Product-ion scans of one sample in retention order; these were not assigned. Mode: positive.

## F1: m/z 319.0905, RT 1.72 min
102.092:4 159.092:5 188.071:15 199.069:100 201.124:13 205.097:6 219.134:8 283.129:6 301.140:6 319.091:9

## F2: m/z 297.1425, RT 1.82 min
121.029:2 165.100:1 177.087:1 178.050:2 183.111:100 184.114:3 261.087:2 279.098:24 280.101:2 297.143:32

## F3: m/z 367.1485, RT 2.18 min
106.063:3 123.089:4 141.100:7 167.032:19 223.106:1 225.171:1 241.116:21 267.132:100 268.136:7 367.148:100

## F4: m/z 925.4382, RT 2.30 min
263.139:3 377.147:4 512.210:18 592.239:3 604.298:4 794.344:4 795.328:3 812.355:10 813.353:3 925.438:100

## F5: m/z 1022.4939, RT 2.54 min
283.140:2 302.150:3 415.193:2 512.211:13 513.215:3 879.433:3 907.420:3 925.440:6 1005.461:2 1022.492:100

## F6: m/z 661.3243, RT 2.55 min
169.134:8 191.082:24 233.132:31 261.127:10 356.128:100 357.131:10 441.217:22 462.236:6 469.213:7 526.234:8

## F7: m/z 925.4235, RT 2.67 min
213.124:14 240.098:16 288.119:30 298.104:14 315.130:10 354.166:11 381.214:9 482.223:15 539.247:100 540.250:18

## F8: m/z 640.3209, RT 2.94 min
197.129:10 229.155:10 270.145:9 279.134:74 297.145:100 298.149:9 308.161:10 315.156:68 576.244:44 577.246:10

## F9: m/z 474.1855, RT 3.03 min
210.122:2 228.132:5 336.154:3 348.154:1 354.164:100 355.168:9 457.094:2 474.186:15

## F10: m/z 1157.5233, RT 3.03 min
256.145:13 284.140:26 341.161:14 396.225:16 398.168:30 428.193:12 511.252:31 630.253:18 647.280:100 648.283:13

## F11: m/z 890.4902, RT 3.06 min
116.071:5 183.149:10 211.144:37 229.155:19 324.229:56 325.232:5 326.208:11 434.193:11 439.292:100 440.296:12

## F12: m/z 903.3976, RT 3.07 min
244.130:3 273.124:2 296.161:5 308.161:17 314.171:2 332.182:8 416.182:7 434.193:100 435.197:12 452.203:7

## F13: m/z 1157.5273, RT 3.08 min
256.144:14 284.140:27 341.162:12 396.225:10 398.167:27 428.194:12 511.253:33 630.253:17 647.280:100 648.283:15

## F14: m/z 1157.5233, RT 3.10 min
256.145:18 284.139:27 341.161:15 398.167:29 428.193:11 511.252:41 567.198:11 585.211:12 630.251:18 647.280:100

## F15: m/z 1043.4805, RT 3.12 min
256.145:19 283.141:15 284.140:49 341.162:18 396.225:19 398.168:46 428.194:17 511.252:51 515.226:13 533.236:100

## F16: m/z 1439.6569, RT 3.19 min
159.962:4 416.746:3 440.227:5 512.211:23 533.238:8 765.179:4 985.240:4 1384.660:3 1421.660:4 1439.656:100

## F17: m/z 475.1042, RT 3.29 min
263.139:3 316.051:3 334.061:2 342.054:4 354.164:19 355.168:4 361.073:4 457.094:17 458.096:2 475.105:100

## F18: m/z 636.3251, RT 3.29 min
168.102:25 185.129:8 186.113:46 212.129:5 251.139:6 270.145:5 293.150:19 308.161:6 311.161:100 312.164:9

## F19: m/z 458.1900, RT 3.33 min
120.081:2 184.133:2 251.137:2 308.159:2 320.159:3 338.169:100 339.173:9 341.182:2 440.180:2 458.191:83

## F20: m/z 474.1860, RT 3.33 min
183.149:5 210.122:9 211.144:7 228.132:8 245.129:3 348.154:14 354.164:100 355.167:10 457.094:9 474.186:88

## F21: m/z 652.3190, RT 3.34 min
154.087:3 165.103:5 201.124:100 202.127:5 228.123:3 270.145:6 308.161:13 309.145:3 326.171:3 327.156:34

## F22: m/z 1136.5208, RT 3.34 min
155.082:15 284.125:70 369.214:35 397.209:68 496.277:41 610.320:16 625.320:21 825.437:100 826.436:16 923.413:21

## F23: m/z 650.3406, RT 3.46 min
168.102:22 185.129:14 186.113:36 211.108:5 226.144:7 270.145:5 307.166:14 325.176:100 326.180:10 650.337:5

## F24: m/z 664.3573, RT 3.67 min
168.102:24 185.129:11 186.113:25 222.149:6 240.160:10 270.145:6 293.186:8 321.181:22 339.192:100 340.195:10

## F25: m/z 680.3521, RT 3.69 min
137.060:20 165.103:10 183.113:6 201.124:100 213.124:12 270.145:8 308.161:17 326.171:5 337.176:21 355.187:41

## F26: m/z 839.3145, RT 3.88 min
122.122:1 215.140:2 233.082:1 405.472:1 559.239:3 577.248:17 578.251:2 635.252:2 739.300:8 839.316:100

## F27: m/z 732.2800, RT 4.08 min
343.061:2 344.070:7 365.080:2 498.178:3 543.178:3 561.189:4 567.200:11 669.210:4 687.221:100 688.224:21

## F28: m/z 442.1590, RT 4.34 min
265.116:1 300.132:1 322.138:13 323.142:1 330.143:17 331.146:2 398.169:1 412.149:17 413.152:2 442.159:100

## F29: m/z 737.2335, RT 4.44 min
431.088:1 433.104:2 448.091:3 548.191:15 549.194:2 576.186:4 617.213:15 618.216:2 719.223:1 737.234:100

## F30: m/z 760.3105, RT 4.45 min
344.070:3 408.099:4 426.109:3 526.209:4 543.178:3 595.231:12 596.235:2 697.242:5 715.253:100 716.256:24

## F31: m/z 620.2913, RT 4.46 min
102.091:4 166.087:3 168.102:6 201.124:3 214.108:19 295.129:9 308.161:11 313.140:100 314.143:8 390.167:7

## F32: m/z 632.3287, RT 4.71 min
168.102:34 185.129:19 186.113:51 211.108:7 226.144:10 279.171:6 307.166:21 325.176:100 326.180:9 390.167:10

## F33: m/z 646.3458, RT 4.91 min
168.102:31 185.129:16 186.113:29 222.149:9 240.160:14 293.186:11 321.181:23 339.192:100 340.195:10 390.166:10

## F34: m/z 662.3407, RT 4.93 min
100.039:3 137.060:21 165.103:10 183.113:6 201.124:100 202.127:5 308.161:22 337.176:22 355.187:31 390.167:12

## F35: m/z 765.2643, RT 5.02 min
134.045:1 242.176:4 476.123:3 576.223:9 577.226:2 604.218:2 645.244:29 646.247:5 747.256:2 765.265:100

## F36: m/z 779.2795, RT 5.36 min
123.081:1 455.124:1 490.138:4 590.238:7 618.232:3 659.260:29 660.263:5 749.272:1 761.273:2 779.281:100

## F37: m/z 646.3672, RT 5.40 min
159.077:4 187.072:5 219.134:4 224.165:13 242.175:6 339.192:100 340.195:9 357.203:29 400.245:13 428.240:31

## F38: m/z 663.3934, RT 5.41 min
159.077:5 187.072:6 224.165:9 242.176:7 339.192:100 340.196:10 357.203:41 400.245:28 428.240:98 429.243:14

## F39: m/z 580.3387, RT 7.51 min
113.060:4 115.076:4 123.042:5 123.081:6 137.081:4 163.085:92 165.100:8 373.319:5 417.310:100 418.313:16

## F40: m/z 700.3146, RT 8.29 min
659.289:100 660.292:22 700.315:16

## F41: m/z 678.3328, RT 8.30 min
337.024:3 393.087:4 469.118:4 525.181:37 526.184:6 537.488:8 581.244:100 582.247:19 637.306:18 638.310:4

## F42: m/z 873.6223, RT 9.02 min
315.157:3 329.173:1 441.298:93 442.302:11 455.314:100 456.318:13 482.325:2 483.329:1 496.341:4

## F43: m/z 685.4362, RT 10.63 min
123.042:14 148.073:5 188.840:6 221.113:5 237.110:8 255.121:5 315.699:5 467.265:6 672.931:5 685.436:100

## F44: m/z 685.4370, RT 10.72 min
120.966:2 123.042:9 137.057:4 164.009:6 181.084:4 226.952:3 267.121:2 523.473:3 545.454:5 685.436:100

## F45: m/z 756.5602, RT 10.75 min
120.966:54 164.009:100 226.952:20 593.552:45 594.555:11 601.518:15 614.521:11 615.535:56 616.539:15 713.462:13

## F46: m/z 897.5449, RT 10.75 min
158.964:2 226.952:9 268.980:2 286.991:100 287.994:3 305.001:5 328.017:2 437.206:3 762.503:10 897.545:31

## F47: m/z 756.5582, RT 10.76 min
120.966:50 164.009:100 226.952:23 579.535:11 593.552:46 594.555:11 601.520:16 615.535:56 616.538:10 713.471:10

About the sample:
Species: Streptomyces sp.
MS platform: Q Exactive
Extract: methanol
Time: 14 days
Medium: ISP-2 agar
Material: culture extract
Method: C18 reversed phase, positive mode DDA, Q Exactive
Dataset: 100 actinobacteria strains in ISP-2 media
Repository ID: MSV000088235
